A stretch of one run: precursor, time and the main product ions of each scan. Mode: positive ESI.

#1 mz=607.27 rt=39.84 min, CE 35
606.87,999

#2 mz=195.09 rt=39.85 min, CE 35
171.93,999

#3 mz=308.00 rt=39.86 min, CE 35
307.60,999
290.83,1
266.78,1
287.00,1

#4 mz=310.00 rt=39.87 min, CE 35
291.81,999
268.73,436
235.97,223
193.94,208
211.75,197
292.84,196
238.00,102
282.79,66

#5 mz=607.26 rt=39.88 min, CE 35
606.94,999

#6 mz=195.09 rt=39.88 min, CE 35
120.88,999
176.79,842

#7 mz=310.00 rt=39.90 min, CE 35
291.82,999
292.73,399
268.87,245
265.25,119
185.80,117
180.97,113
289.73,101
251.73,62
233.88,50

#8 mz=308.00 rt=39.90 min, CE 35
289.73,999
298.25,420
289.04,205
265.71,160
271.86,96
272.81,82

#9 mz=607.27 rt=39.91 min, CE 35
606.86,999

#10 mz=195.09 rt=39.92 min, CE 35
176.91,999

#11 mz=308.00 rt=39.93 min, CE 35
307.62,999
289.80,1
290.69,1
272.81,1
156.90,1
287.28,1
176.86,1
272.13,1
266.88,1
236.83,1

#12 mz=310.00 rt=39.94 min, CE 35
291.75,999
292.86,383
267.17,195
242.12,172
237.94,138
281.84,96
252.01,87
249.81,87
282.97,85
232.03,51

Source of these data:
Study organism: Solanum lycopersicum
MS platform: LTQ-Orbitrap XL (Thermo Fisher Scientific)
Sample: cultivar: Micro-Tom; organism: Solanum lycopersicum; dev stage: stage 2 fruit
Dataset: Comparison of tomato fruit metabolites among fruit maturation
